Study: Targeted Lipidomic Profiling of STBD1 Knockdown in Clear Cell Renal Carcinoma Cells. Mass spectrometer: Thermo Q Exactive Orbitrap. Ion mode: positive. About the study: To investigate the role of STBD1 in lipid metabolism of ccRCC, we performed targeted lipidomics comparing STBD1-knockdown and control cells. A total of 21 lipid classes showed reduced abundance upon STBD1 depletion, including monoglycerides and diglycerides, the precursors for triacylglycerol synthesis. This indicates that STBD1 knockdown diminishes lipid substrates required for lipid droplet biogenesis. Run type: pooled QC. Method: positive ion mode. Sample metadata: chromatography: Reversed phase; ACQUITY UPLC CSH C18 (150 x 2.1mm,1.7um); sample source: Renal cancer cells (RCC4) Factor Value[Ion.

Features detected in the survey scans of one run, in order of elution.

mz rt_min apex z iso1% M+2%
911.7464 16.47 7.6e4 - - -
591.5348 16.47 7.6e4 - - -
252.2036 16.47 7.5e4 - - -
760.5850 16.47 7.3e4 - - -
314.2684 16.47 6.0e4 - - -
279.1587 16.47 6.0e4 - - -
1277.3550 16.47 5.9e4 - - -
665.4603 16.47 5.8e4 - - -
237.1845 16.47 5.8e4 - - -
439.3818 16.47 5.6e4 - - -
908.2599 16.47 5.0e4 - - -
278.8929 16.47 4.7e4 - - -
576.4176 16.47 4.4e4 - - -
983.8043 16.49 8.2e5 1 68 -
994.8791 16.49 1.8e5 1 60 -
973.7626 16.49 1.8e5 - - -
1037.9314 16.49 1.6e5 - - -
1036.9265 16.49 1.5e5 - - -
947.7466 16.49 1.3e5 - - -
1022.9104 16.49 1.2e5 1 90 -
996.8934 16.49 1.1e5 - - -
216.9225 16.49 1.1e5 - - -
956.8452 16.49 9.3e4 - - -
1008.8961 16.49 7.9e4 - - -
1020.8948 16.49 7.7e4 - - -
833.2418 16.49 5.3e4 - - -
255.1950 16.49 5.2e4 - - -
1004.8637 16.52 3.9e5 1 70 40
1011.9134 16.52 1.0e5 - - -
914.8176 16.55 7.9e5 1 68 -
908.8085 16.55 7.3e5 1 73 -
883.7975 16.55 2.5e5 - - -
888.7535 16.55 1.7e5 - - -
987.8593 16.55 1.3e5 - - -
540.4474 16.55 9.1e4 - - -
932.8642 16.58 5.8e5 - - -
502.2928 16.58 4.3e5 - - -
945.8675 16.58 2.5e5 - - -
391.2844 16.58 2.2e5 - - -
724.5275 16.58 1.7e5 - - -
1031.8826 16.58 1.6e5 - - -
384.3340 16.58 1.3e5 - - -
556.4424 16.58 1.1e5 - - -
265.1795 16.58 9.4e4 - - -
690.1053 16.58 9.2e4 - - -
791.8093 16.58 8.6e4 - - -
237.2209 16.58 8.6e4 - - -
302.3053 16.58 8.4e4 - - -
270.2143 16.58 7.9e4 - - -
341.2320 16.58 7.2e4 - - -
241.2158 16.58 7.2e4 - - -
549.4877 16.60 8.5e5 1 37 -
893.8363 16.60 8.4e5 1 71 -
920.8625 16.60 8.0e5 1 75 -
946.8798 16.60 7.7e5 1 75 -
897.7308 16.60 7.1e5 1 52 22
523.4724 16.60 6.8e5 - - -
908.8623 16.60 6.4e5 - - -
909.8680 16.60 6.2e5 - - -
871.7148 16.60 5.4e5 1 41 -
940.8324 16.60 5.3e5 1 58 -
1691.4948 16.60 5.1e5 - - -
1674.4608 16.60 5.0e5 1 104 106
1741.5286 16.60 4.7e5 - - -
986.9105 16.60 4.1e5 1 73 -
907.8466 16.60 4.1e5 - - -
606.5537 16.60 3.7e5 - - -
1766.5421 16.60 2.9e5 - - -
939.7161 16.60 2.3e5 1 83 -
875.7521 16.60 2.3e5 - - -
949.7459 16.60 2.1e5 - - -
339.2891 16.60 2.1e5 - - -
339.3453 16.60 2.1e5 - - -
384.3468 16.60 1.9e5 - - -
913.6996 16.60 1.9e5 - - -
1056.8957 16.60 1.7e5 - - -
313.2370 16.60 1.5e5 - - -
845.6991 16.60 1.4e5 - - -
1030.8784 16.60 1.3e5 - - -
283.2264 16.60 1.1e5 - - -
206.1897 16.60 1.1e5 - - -
314.2768 16.60 1.1e5 - - -
992.8635 16.60 1.1e5 - - -
255.2318 16.60 9.9e4 - - -
283.1900 16.60 8.9e4 - - -
966.8484 16.63 4.3e5 1 79 -
297.2425 16.63 3.3e5 - - -
575.5040 16.63 3.2e5 - - -
972.8953 16.63 2.2e5 1 91 -
923.7448 16.63 2.2e5 - - -
832.2406 16.63 1.1e5 - - -
235.2053 16.63 9.2e4 - - -
884.8069 16.65 7.7e5 - - -
915.7783 16.65 3.1e5 - - -
758.2219 16.65 9.4e4 - - -
1012.9241 16.68 1.5e5 1 74 -
658.5107 16.68 5.4e4 - - -
237.1846 16.68 5.1e4 - - -
1040.0698 16.71 1.2e5 1 77 -
941.7928 16.71 1.1e5 - - -
970.8789 16.71 9.4e4 - - -
570.5476 16.71 6.0e4 - - -
407.3331 16.71 5.5e4 - - -
279.1589 16.71 5.4e4 - - -
283.1749 16.71 4.7e4 - - -
488.3950 16.71 4.7e4 - - -
782.7597 16.73 8.9e5 - - -
563.5403 16.73 8.9e5 1 42 -
985.8202 16.73 8.3e5 1 62 -
535.5089 16.73 8.2e5 1 39 -
959.8043 16.73 7.5e5 1 78 28
839.7471 16.73 6.7e5 1 52 -
921.7881 16.73 6.6e5 1 66 -
591.5351 16.73 4.3e5 1 49 -
565.5196 16.73 3.9e5 1 54 -
1011.8362 16.73 2.4e5 - - -
526.2931 16.73 2.3e5 - - -
589.5561 16.73 2.0e5 - - -
563.5063 16.73 1.4e5 - - -
537.4886 16.73 1.4e5 - - -
1009.8899 16.73 1.1e5 - - -
718.7385 16.73 9.9e4 - - -
1024.9239 16.73 7.4e4 - - -
285.2421 16.73 6.5e4 - - -
997.9002 16.73 6.1e4 - - -
255.1952 16.73 6.0e4 - - -
1039.9465 16.73 5.4e4 - - -
988.8265 16.73 5.1e4 - - -
860.8072 16.76 8.8e5 1 67 -
520.5386 16.76 5.8e5 2 83 -
942.8484 16.76 4.0e5 1 85 -
561.5245 16.76 3.9e5 1 36 -
865.7645 16.76 3.1e5 1 50 -
1032.8963 16.76 1.5e5 1 101 -
891.7781 16.76 1.2e5 - - -
924.8404 16.76 1.0e5 - - -
288.9218 16.76 9.2e4 - - -
396.4089 16.76 8.8e4 - - -
314.2689 16.76 7.2e4 - - -
283.2628 16.76 6.5e4 - - -
1426.3903 16.76 5.9e4 - - -
584.4740 16.76 5.8e4 - - -
293.2107 16.76 5.3e4 - - -
973.8107 16.76 5.0e4 - - -
663.4545 16.79 5.1e5 1 44 -
294.9517 16.79 3.6e5 - - -
929.9853 16.79 3.2e5 1 63 -
587.5404 16.79 1.3e5 - - -
499.0173 16.79 1.3e5 - - -
898.8226 16.79 9.3e4 - - -
557.5755 16.79 7.6e4 2 100 -
298.2457 16.79 6.7e4 - - -
759.2235 16.79 6.0e4 - - -
338.3418 16.81 6.8e5 - - -
269.2110 16.81 3.9e5 - - -
936.8396 16.81 3.9e5 1 68 -
886.8228 16.81 3.3e5 - - -
968.8595 16.81 2.3e5 1 90 -
219.2106 16.81 2.0e5 - - -
272.9694 16.81 1.2e5 - - -
299.2582 16.81 7.5e4 - - -
227.2002 16.81 6.0e4 - - -
480.3086 16.84 4.2e5 - - -
502.2929 16.84 3.5e5 - - -
482.4057 16.84 2.1e5 - - -
994.8801 16.84 2.0e5 - - -
327.2531 16.84 2.0e5 - - -
752.5596 16.84 1.9e5 - - -
1000.9266 16.84 1.6e5 - - -
528.3091 16.84 1.3e5 - - -
290.2690 16.84 1.2e5 - - -
271.2267 16.84 9.4e4 - - -
228.1956 16.84 7.6e4 - - -
318.3004 16.84 6.7e4 - - -
786.6012 16.84 6.4e4 - - -
284.2946 16.84 6.4e4 - - -
304.2999 16.84 5.1e4 - - -
974.9113 16.87 8.6e5 1 49 -
946.8783 16.87 8.4e5 1 64 -
934.8820 16.87 7.5e5 - - -
631.5661 16.87 6.9e5 1 48 -
899.7459 16.87 6.4e5 1 63 -
383.3307 16.87 3.8e5 - - -
848.8073 16.87 3.6e5 - - -
925.7613 16.87 3.4e5 - - -
822.7909 16.87 3.3e5 - - -
823.7947 16.87 3.2e5 - - -
961.8982 16.87 2.8e5 - - -
702.5430 16.87 2.7e5 1 62 -
549.5248 16.87 2.0e5 - - -
502.3167 16.87 1.9e5 - - -
339.2891 16.87 1.8e5 - - -
1014.9425 16.87 1.4e5 1 67 -
452.3951 16.87 1.3e5 - - -
282.2792 16.87 1.1e5 - - -
223.1688 16.87 9.3e4 - - -
761.5856 16.87 8.4e4 - - -
895.8506 16.89 5.3e5 - - -
873.7306 16.89 3.4e5 - - -
341.3050 16.89 2.3e5 - - -
